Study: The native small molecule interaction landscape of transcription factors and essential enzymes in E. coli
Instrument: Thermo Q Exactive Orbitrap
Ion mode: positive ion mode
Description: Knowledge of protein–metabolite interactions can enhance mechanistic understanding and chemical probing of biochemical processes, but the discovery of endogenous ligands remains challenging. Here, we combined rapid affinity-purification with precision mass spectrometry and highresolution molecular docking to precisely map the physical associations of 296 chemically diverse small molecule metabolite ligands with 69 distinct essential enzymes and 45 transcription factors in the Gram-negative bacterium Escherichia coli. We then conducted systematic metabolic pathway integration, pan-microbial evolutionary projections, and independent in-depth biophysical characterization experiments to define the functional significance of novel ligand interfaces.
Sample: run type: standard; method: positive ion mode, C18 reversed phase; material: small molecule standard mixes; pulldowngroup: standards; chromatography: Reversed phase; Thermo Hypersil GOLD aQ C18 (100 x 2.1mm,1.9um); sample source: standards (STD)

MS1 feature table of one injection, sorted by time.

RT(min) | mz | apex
4.03 | 271.154 | 2.9e4
4.03 | 247.131 | 2.9e4
4.05 | 460.212 | 2.2e5
4.05 | 239.164 | 1.6e5
4.05 | 245.175 | 1.1e5
4.05 | 305.078 | 7.6e4
4.05 | 247.169 | 7.3e4
4.05 | 231.159 | 6.4e4
4.05 | 356.207 | 5.6e4
4.05 | 474.227 | 5.4e4
4.05 | 259.190 | 5.2e4
4.05 | 227.022 | 5.2e4
4.05 | 299.139 | 4.6e4
4.05 | 281.912 | 2.8e4
4.05 | 299.295 | 2.0e4
4.06 | 225.043 | 1.5e5
4.06 | 188.071 | 1.0e5
4.06 | 253.143 | 9.4e4
4.06 | 275.164 | 9.2e4
4.06 | 259.123 | 8.7e4
4.06 | 167.143 | 7.2e4
4.06 | 241.038 | 6.0e4
4.06 | 361.162 | 3.9e4
4.06 | 265.143 | 3.7e4
4.06 | 383.243 | 2.5e4
4.06 | 411.848 | 1.9e4
4.08 | 237.079 | 1.5e5
4.08 | 318.136 | 1.4e5
4.08 | 565.269 | 9.8e4
4.08 | 479.163 | 7.9e4
4.08 | 378.213 | 6.8e4
4.08 | 224.063 | 4.7e4
4.08 | 321.169 | 4.3e4
4.08 | 241.180 | 4.2e4
4.08 | 319.189 | 3.9e4
4.08 | 207.102 | 3.6e4
4.08 | 327.180 | 3.3e4
4.08 | 253.107 | 3.3e4
4.08 | 343.153 | 3.1e4
4.08 | 179.070 | 3.1e4
